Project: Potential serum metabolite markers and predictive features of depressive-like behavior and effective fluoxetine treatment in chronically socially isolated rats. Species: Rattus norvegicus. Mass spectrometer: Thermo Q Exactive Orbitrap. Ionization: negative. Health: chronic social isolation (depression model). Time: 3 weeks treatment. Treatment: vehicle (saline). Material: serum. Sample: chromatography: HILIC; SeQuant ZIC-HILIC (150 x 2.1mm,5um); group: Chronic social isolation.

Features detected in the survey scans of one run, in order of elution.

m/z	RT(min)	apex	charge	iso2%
62.2412	11.52	1.6e5	-	-
112.9783	11.52	1.6e5	-	-
96.2363	11.52	1.5e5	-	-
113.2338	11.52	1.2e5	-	-
814.8733	11.52	9.1e4	-	-
144.9245	11.52	8.6e4	-	-
147.2276	11.52	7.1e4	-	-
80.5429	11.52	7.0e4	-	-
160.0229	11.52	5.2e4	-	-
249.0653	11.52	4.9e4	-	-
765.8748	11.57	5.4e5	-	-
861.3496	11.57	5.2e5	2	-
292.9867	11.57	5.1e5	-	-
738.8882	11.57	5.0e5	-	-
224.9997	11.57	4.7e5	-	-
629.8992	11.57	4.0e5	-	-
806.8753	11.57	3.2e5	-	-
88.0988	11.57	3.0e5	-	-
632.9241	11.57	2.7e5	-	-
894.8413	11.57	2.3e5	-	-
91.9746	11.57	2.3e5	-	-
732.3822	11.57	2.0e5	-	-
678.8995	11.57	1.8e5	-	-
700.9118	11.57	1.7e5	-	-
800.3705	11.57	1.7e5	-	-
766.3753	11.57	1.6e5	-	-
79.2387	11.57	1.6e5	-	-
555.4055	11.57	1.5e5	-	-
768.8997	11.57	1.5e5	-	-
867.8550	11.57	1.5e5	-	-
874.8634	11.57	1.2e5	-	-
374.9065	11.57	1.2e5	-	-
510.8807	11.57	1.0e5	-	-
848.8685	11.57	1.0e5	-	-
130.2307	11.57	9.7e4	-	-
194.9893	11.57	9.3e4	-	-
394.8906	11.57	7.7e4	-	-
685.8654	11.57	4.9e4	-	-
67.9871	11.57	3.1e4	-	-
799.8681	11.63	4.1e5	-	-
428.9613	11.63	4.1e5	-	-
496.9488	11.63	3.5e5	-	-
102.9579	11.63	3.1e5	-	-
833.8613	11.63	2.7e5	-	-
248.9499	11.63	2.6e5	-	-
262.9759	11.63	2.5e5	-	-
712.8931	11.63	2.3e5	-	-
113.0003	11.63	2.1e5	-	-
180.9657	11.63	1.9e5	-	-
746.8860	11.63	1.7e5	-	-
65.4341	11.63	1.6e5	-	-
84.3216	11.63	1.6e5	-	-
306.9189	11.63	1.4e5	-	-
610.9113	11.63	1.4e5	-	-
836.8886	11.63	8.7e4	-	-
238.9320	11.63	8.6e4	-	-
164.2243	11.63	6.2e4	-	-
203.0178	11.63	4.8e4	-	-
820.3819	11.68	5.0e5	-	-
564.9367	11.68	2.9e5	-	-
854.3750	11.68	2.7e5	-	-
113.0200	11.68	2.1e5	-	-
72.9884	11.68	1.1e5	-	-
112.9965	11.68	9.7e4	-	-
152.0606	11.74	3.4e5	-	-
112.9556	11.74	2.1e5	-	-
180.9828	11.74	1.6e5	-	-
171.0284	11.74	6.7e4	-	-
68.9954	11.79	1.1e5	-	-
455.1023	11.79	1.0e5	-	-
578.8695	11.79	9.9e4	-	-
523.0898	11.79	5.6e4	-	-
646.8558	11.79	5.1e4	-	-
604.8722	11.84	6.3e4	-	-
326.9031	11.84	4.1e4	-	-
180.0603	11.90	6.3e4	-	-
189.0888	11.95	4.0e5	-	-
393.0500	11.95	1.4e5	-	-
461.0376	11.95	1.2e5	-	-
89.0020	11.95	7.6e4	-	-
101.0254	12.01	4.6e5	1	-
230.0394	12.01	2.8e5	-	-
101.0730	12.01	2.6e5	-	-
125.0368	12.01	2.5e5	-	-
109.0420	12.01	2.3e5	-	-
325.0626	12.01	1.9e5	-	-
99.0097	12.01	6.8e4	-	-
126.0321	12.01	5.2e4	-	-
104.0435	12.01	5.1e4	-	-
230.9972	12.01	4.5e4	-	-
148.0447	12.01	4.4e4	-	-
263.0381	12.01	4.2e4	-	-
258.9156	12.01	3.7e4	-	-
110.0261	12.01	3.6e4	-	-
387.1144	12.06	3.2e5	-	-
130.0885	12.06	1.0e5	-	-
66.0097	12.06	8.7e4	-	-
261.0226	12.06	8.6e4	-	-
98.0256	12.06	5.3e4	-	-
86.0253	12.06	2.3e4	-	-
